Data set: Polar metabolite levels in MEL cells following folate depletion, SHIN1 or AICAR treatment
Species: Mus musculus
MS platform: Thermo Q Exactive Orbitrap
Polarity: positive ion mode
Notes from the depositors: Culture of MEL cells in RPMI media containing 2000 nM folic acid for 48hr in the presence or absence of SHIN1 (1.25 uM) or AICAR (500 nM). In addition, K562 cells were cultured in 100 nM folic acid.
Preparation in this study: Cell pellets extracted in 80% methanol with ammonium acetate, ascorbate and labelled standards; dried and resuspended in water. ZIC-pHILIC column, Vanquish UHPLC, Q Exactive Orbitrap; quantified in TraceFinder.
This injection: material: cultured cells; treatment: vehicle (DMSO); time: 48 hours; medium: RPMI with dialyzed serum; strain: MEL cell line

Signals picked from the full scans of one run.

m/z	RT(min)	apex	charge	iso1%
404.148	4.47	2.7e5	-	-
173.056	4.47	2.4e5	-	-
156.066	4.49	5.6e5	-	-
217.071	4.49	5.2e5	-	-
143.126	4.49	4.4e5	-	-
125.035	4.49	3.5e5	-	-
236.113	4.49	3.3e5	-	-
180.150	4.49	3.3e5	-	-
212.103	4.49	3.1e5	-	-
333.141	4.50	3.1e5	-	-
321.056	4.52	8.2e5	1	4
263.084	4.52	6.5e5	-	-
291.071	4.52	5.8e5	-	-
243.079	4.52	3.7e5	-	-
288.071	4.52	3.6e5	-	-
202.035	4.52	3.0e5	-	-
372.109	4.52	2.6e5	-	-
706.538	4.52	2.5e5	-	-
426.978	4.52	2.4e5	-	-
784.585	4.52	2.3e5	-	-
239.064	4.54	9.0e5	-	-
123.055	4.54	4.4e5	-	-
162.998	4.54	3.4e5	-	-
814.633	4.54	2.8e5	-	-
83.060	4.54	2.6e5	-	-
154.045	4.54	2.5e5	-	-
169.061	4.56	1.7e6	-	-
155.082	4.56	1.5e6	-	-
267.009	4.56	1.5e6	1	9
218.139	4.56	9.7e5	-	-
180.079	4.56	9.6e5	-	-
139.050	4.56	9.5e5	-	-
180.097	4.56	7.7e5	-	-
184.108	4.56	7.2e5	-	-
218.080	4.56	6.6e5	-	-
153.066	4.56	5.4e5	-	-
121.040	4.56	5.2e5	-	-
181.061	4.56	4.8e5	-	-
361.075	4.56	4.2e5	-	-
133.077	4.56	3.6e5	-	-
438.105	4.56	3.3e5	-	-
206.078	4.56	3.3e5	-	-
242.100	4.56	3.1e5	-	-
331.114	4.56	2.7e5	-	-
160.598	4.56	2.7e5	-	-
320.060	4.56	2.7e5	-	-
293.098	4.56	2.7e5	-	-
309.129	4.56	2.3e5	-	-
214.083	4.56	2.2e5	-	-
511.029	4.57	3.8e5	1	11
208.082	4.59	1.2e6	-	-
189.051	4.59	5.8e5	-	-
313.053	4.59	4.1e5	-	-
148.043	4.59	4.0e5	-	-
192.070	4.59	3.6e5	-	-
320.189	4.59	3.4e5	1	30
112.087	4.59	3.3e5	-	-
180.098	4.59	2.5e5	-	-
211.033	4.59	2.5e5	-	-
176.056	4.59	2.4e5	-	-
146.118	4.59	2.4e5	-	-
279.119	4.59	2.3e5	-	-
130.159	4.59	2.2e5	-	-
373.105	4.61	7.3e5	1	21
175.072	4.61	4.1e5	-	-
349.001	4.61	3.8e5	-	-
489.048	4.61	3.1e5	-	-
270.060	4.61	2.6e5	-	-
445.127	4.61	2.3e5	-	-
446.091	4.62	4.1e5	-	-
403.116	4.63	6.8e5	1	21
300.069	4.63	6.3e5	-	-
335.107	4.63	5.1e5	-	-
406.098	4.63	3.9e5	-	-
178.071	4.63	3.6e5	-	-
262.112	4.63	3.5e5	-	-
329.098	4.63	3.3e5	-	-
168.066	4.63	2.6e5	-	-
346.114	4.63	2.3e5	-	-
185.056	4.66	1.6e6	-	-
186.076	4.66	1.3e6	-	-
134.027	4.66	9.8e5	-	-
409.114	4.66	9.1e5	-	-
235.093	4.66	8.8e5	-	-
343.049	4.66	6.9e5	-	-
296.098	4.66	6.7e5	-	-
446.109	4.66	6.1e5	-	-
114.066	4.66	5.6e5	-	-
201.040	4.66	5.3e5	-	-
180.080	4.66	5.1e5	-	-
271.056	4.66	5.0e5	-	-
394.098	4.66	4.7e5	-	-
359.089	4.66	4.2e5	-	-
212.056	4.66	4.1e5	-	-
294.082	4.66	3.9e5	-	-
230.066	4.66	2.7e5	-	-
227.066	4.66	2.5e5	-	-
294.063	4.66	2.5e5	-	-
343.094	4.66	2.4e5	-	-
316.114	4.66	2.4e5	-	-
370.098	4.66	1.2e6	1	15
424.109	4.66	4.7e5	-	-
266.068	4.66	4.7e5	-	-
334.125	4.66	3.9e5	-	-
115.039	4.68	1.2e6	-	-
273.072	4.68	1.2e6	1	11
128.034	4.68	9.6e5	-	-
331.066	4.68	8.6e5	-	-
396.095	4.68	8.3e5	-	-
171.029	4.68	7.4e5	-	-
349.077	4.68	6.6e5	1	19
317.098	4.68	6.4e5	-	-
632.148	4.68	4.6e5	-	-
177.040	4.68	4.0e5	-	-
206.103	4.68	3.6e5	-	-
574.068	4.68	3.4e5	-	-
285.072	4.68	3.3e5	-	-
599.126	4.68	3.1e5	-	-
527.117	4.68	2.9e5	-	-
318.049	4.68	2.5e5	-	-
719.578	4.68	2.5e5	-	-
789.619	4.68	2.4e5	-	-
158.081	4.68	2.4e5	-	-
326.108	4.68	2.4e5	-	-
468.116	4.68	2.2e5	-	-
381.083	4.71	2.1e6	-	-
387.034	4.71	1.8e6	1	12
396.114	4.71	1.5e6	-	-
491.025	4.71	1.5e6	1	17
474.055	4.71	1.3e6	-	-
359.059	4.71	1.3e6	-	-
306.082	4.71	1.2e6	1	13
600.122	4.71	1.2e6	1	24
366.103	4.71	1.1e6	-	-
353.118	4.71	7.3e5	-	-
640.116	4.71	6.3e5	-	-
556.132	4.71	5.9e5	-	-
441.135	4.71	5.8e5	-	-
311.037	4.71	5.8e5	-	-
303.082	4.71	5.0e5	-	-
323.082	4.71	5.0e5	-	-
409.016	4.71	4.8e5	-	-
498.127	4.71	4.8e5	-	-
386.038	4.71	4.5e5	-	-
450.142	4.71	4.3e5	1	9
180.095	4.71	3.8e5	-	-
371.059	4.71	3.2e5	-	-
720.590	4.71	2.8e5	-	-
284.088	4.71	2.8e5	-	-
472.123	4.71	2.7e5	-	-
117.063	4.71	2.6e5	-	-
486.053	4.71	2.5e5	-	-
215.139	4.73	1.1e6	-	-
151.060	4.73	3.5e5	-	-
247.031	4.73	3.2e5	-	-
508.112	4.73	2.4e5	-	-
476.054	4.75	7.7e5	1	30
193.084	4.75	5.8e5	-	-
355.106	4.75	4.9e5	1	33
209.053	4.75	4.4e5	-	-
291.082	4.75	4.3e5	-	-
436.109	4.75	3.6e5	-	-
490.028	4.75	3.5e5	-	-
438.125	4.75	3.3e5	-	-
176.105	4.75	3.2e5	-	-
292.103	4.75	3.1e5	-	-
242.027	4.75	2.4e5	-	-
512.106	4.75	2.2e5	-	-
145.061	4.78	4.4e5	-	-
422.023	4.78	3.3e5	-	-
290.135	4.78	2.9e5	-	-
161.045	4.78	2.6e5	-	-
286.104	4.78	2.5e5	-	-
223.045	4.78	2.3e5	-	-
378.084	4.80	1.9e6	-	-
241.155	4.80	1.4e6	1	14
431.111	4.80	1.4e6	1	16
379.088	4.80	1.1e6	1	14
627.178	4.80	9.0e5	-	-
497.033	4.80	8.6e5	-	-
264.072	4.80	8.6e5	-	-
336.093	4.80	8.3e5	-	-
154.098	4.80	7.5e5	-	-
365.119	4.80	6.9e5	-	-
377.088	4.80	4.8e5	-	-
227.139	4.80	3.6e5	-	-
261.072	4.80	3.6e5	-	-
562.141	4.80	3.3e5	-	-
133.050	4.80	3.2e5	-	-
398.151	4.80	1.8e6	-	-
337.077	4.80	1.4e6	-	-
299.088	4.82	4.6e5	-	-
237.072	4.82	3.6e5	-	-
618.148	4.82	3.4e5	-	-
302.087	4.82	2.3e5	-	-
496.037	4.82	2.2e5	-	-
142.050	4.85	2.2e5	-	-
362.178	4.87	1.2e6	1	11
167.090	4.87	1.0e6	-	-
124.085	4.87	8.0e5	-	-
540.159	4.87	6.9e5	1	10
320.098	4.87	3.4e5	-	-
524.184	4.87	2.8e5	-	-
453.093	4.87	2.7e5	-	-
464.162	4.88	1.3e6	-	-
430.114	4.88	3.1e5	-	-
140.080	4.90	1.3e6	-	-
187.108	4.90	1.2e6	-	-
158.090	4.90	1.1e6	-	-
245.096	4.90	8.9e5	-	-
512.184	4.90	7.3e5	-	-
178.118	4.90	7.0e5	-	-
400.066	4.90	5.4e5	-	-
282.983	4.90	3.3e5	-	-
126.019	4.90	2.9e5	-	-
290.068	4.90	2.6e5	-	-
553.191	4.90	2.5e5	-	-
114.073	4.92	6.6e5	-	-
554.194	4.92	6.0e5	-	-
216.087	4.92	4.0e5	-	-
397.118	4.92	2.7e5	-	-
231.050	4.92	2.6e5	-	-
420.202	4.92	2.3e5	-	-
220.045	4.94	1.6e6	-	-
245.113	4.94	1.4e6	-	-
176.122	4.94	1.0e6	-	-
129.109	4.94	6.6e5	-	-
174.107	4.94	4.4e5	-	-
199.117	4.94	3.1e5	-	-
511.199	4.94	2.6e5	-	-
496.189	4.97	1.1e6	1	21
165.066	4.97	1.1e6	-	-
493.189	4.97	4.4e5	-	-
146.045	4.97	4.4e5	-	-
414.246	4.97	4.0e5	1	8
176.126	4.97	2.6e5	-	-
423.183	4.97	2.3e5	-	-
315.082	4.97	2.3e5	-	-
287.124	4.99	6.6e5	1	6
249.061	4.99	6.5e5	-	-
186.088	4.99	4.4e5	-	-
120.102	4.99	3.3e5	-	-
302.098	4.99	3.1e5	-	-
177.087	4.99	2.7e5	-	-
254.066	4.99	2.3e5	-	-
275.088	5.01	1.8e6	-	-
223.069	5.01	1.3e6	-	-
272.088	5.01	3.9e5	-	-
156.029	5.01	3.5e5	-	-
344.118	5.01	2.9e5	-	-
345.130	5.01	2.7e5	-	-
248.124	5.01	2.4e5	-	-
789.620	5.01	2.3e5	-	-
251.038	5.01	2.2e5	-	-
192.051	5.04	1.3e6	-	-
174.040	5.04	8.0e5	-	-
204.051	5.04	7.5e5	-	-
401.070	5.04	5.5e5	-	-
222.061	5.04	4.6e5	-	-
468.135	5.04	3.5e5	-	-
158.045	5.04	3.2e5	-	-
203.091	5.04	2.6e5	-	-
213.196	5.04	2.4e5	-	-
271.043	5.04	2.4e5	-	-
343.114	5.06	2.0e6	-	-
270.120	5.06	1.8e6	-	-
265.103	5.06	1.7e6	-	-
197.092	5.06	1.2e6	-	-
269.136	5.06	1.2e6	-	-
206.066	5.06	9.2e5	-	-
273.108	5.06	7.0e5	1	5
347.109	5.06	6.7e5	-	-
262.056	5.06	4.4e5	-	-
233.077	5.06	4.4e5	-	-
214.083	5.06	4.0e5	-	-
252.087	5.06	3.2e5	-	-
184.061	5.06	3.1e5	-	-
775.640	5.06	2.8e5	-	-
188.019	5.06	2.8e5	-	-
784.585	5.06	2.7e5	-	-
773.625	5.06	2.6e5	-	-
251.124	5.06	2.6e5	-	-
292.067	5.06	2.5e5	-	-
251.088	5.06	2.4e5	-	-
409.167	5.06	2.3e5	-	-
246.061	5.09	6.0e5	-	-
291.119	5.09	4.4e5	-	-
170.093	5.09	2.2e5	-	-
234.061	5.13	1.3e6	-	-
172.108	5.13	8.1e5	-	-
118.050	5.13	7.3e5	-	-
167.092	5.13	4.6e5	-	-
233.113	5.16	1.9e6	1	9
288.083	5.16	1.8e6	-	-
241.082	5.16	1.8e6	-	-
190.071	5.16	1.8e6	-	-
231.061	5.16	1.6e6	-	-
204.087	5.16	1.5e6	-	-
238.092	5.16	1.5e6	-	-
213.099	5.16	1.2e6	-	-
264.108	5.16	7.9e5	-	-
367.104	5.16	7.7e5	-	-
290.087	5.16	7.4e5	-	-
272.075	5.16	7.3e5	-	-
324.093	5.16	7.0e5	-	-
266.087	5.16	5.5e5	-	-
276.089	5.16	5.4e5	-	-
305.098	5.16	4.8e5	-	-
274.054	5.16	4.8e5	-	-
373.055	5.16	4.7e5	-	-
139.098	5.16	4.6e5	-	-
143.045	5.16	4.6e5	-	-
240.098	5.16	4.2e5	-	-
214.032	5.16	4.0e5	-	-
186.096	5.16	4.0e5	-	-
142.050	5.16	3.8e5	-	-
340.124	5.16	3.8e5	-	-
218.114	5.16	3.7e5	-	-
331.114	5.16	3.7e5	-	-
266.105	5.16	3.4e5	-	-
278.123	5.16	3.2e5	-	-
259.056	5.16	3.1e5	-	-
166.071	5.16	3.1e5	-	-
358.075	5.16	3.1e5	-	-
167.082	5.16	3.0e5	-	-
340.064	5.16	2.9e5	-	-
321.093	5.16	2.8e5	-	-
172.116	5.16	2.8e5	-	-
230.066	5.16	2.6e5	-	-
157.097	5.16	2.6e5	-	-
125.035	5.16	2.6e5	-	-
284.124	5.16	2.4e5	-	-
246.098	5.16	2.4e5	-	-
127.087	5.16	2.3e5	-	-
261.121	5.16	2.3e5	-	-
256.093	5.16	2.3e5	-	-
216.051	5.18	3.7e5	-	-
140.082	5.18	2.4e5	-	-
103.039	5.21	1.0e6	-	-
252.034	5.21	7.3e5	-	-
189.074	5.21	4.8e5	-	-
136.077	5.21	3.6e5	-	-
289.086	5.21	2.3e5	-	-
319.114	5.23	6.6e5	-	-
142.061	5.23	6.2e5	-	-
346.075	5.23	4.8e5	1	21
304.114	5.25	7.1e5	-	-
273.120	5.25	6.7e5	-	-
228.098	5.25	4.3e5	-	-
85.029	5.25	3.8e5	-	-
200.056	5.25	3.6e5	-	-
310.065	5.25	3.2e5	-	-
112.051	5.28	1.6e6	-	-
268.103	5.28	1.0e6	-	-
137.046	5.28	9.7e5	-	-
116.034	5.28	8.1e5	-	-
283.122	5.28	7.2e5	-	-
150.040	5.28	5.5e5	-	-
319.086	5.28	2.9e5	-	-
286.140	5.28	2.4e5	-	-
279.059	5.28	2.5e5	-	-
202.071	5.30	2.0e6	-	-
301.120	5.30	6.6e5	1	17
111.051	5.30	5.1e5	-	-
161.092	5.30	3.6e5	-	-
129.060	5.30	3.5e5	-	-
173.083	5.33	1.3e6	-	-
242.066	5.33	5.0e5	-	-
173.081	5.33	4.9e5	-	-
251.070	5.33	4.4e5	-	-
104.107	5.33	4.3e5	-	-
112.039	5.33	3.6e5	-	-
146.981	5.33	3.4e5	-	-
74.097	5.33	2.6e5	-	-
173.100	5.35	1.6e6	-	-
86.060	5.35	4.7e5	-	-
221.113	5.35	3.5e5	-	-
244.129	5.35	3.5e5	-	-
258.109	5.35	3.2e5	-	-
113.035	5.35	3.1e5	-	-
294.082	5.35	2.4e5	-	-
95.060	5.35	2.4e5	-	-
129.060	5.37	8.1e5	-	-
108.068	5.37	5.1e5	-	-
137.071	5.40	2.0e6	-	-
174.089	5.40	2.0e6	-	-
257.094	5.40	9.5e5	-	-
129.061	5.40	7.8e5	-	-
129.070	5.40	6.7e5	-	-
152.082	5.40	5.5e5	-	-
329.115	5.40	5.4e5	1	7
199.089	5.40	4.4e5	-	-
256.098	5.40	2.3e5	-	-
112.052	5.42	1.9e6	-	-
233.040	5.42	8.1e5	-	-
113.062	5.42	3.6e5	-	-
81.045	5.42	2.9e5	-	-
340.154	5.42	2.6e5	-	-
154.066	5.42	2.6e5	-	-
285.089	5.45	6.5e5	-	-
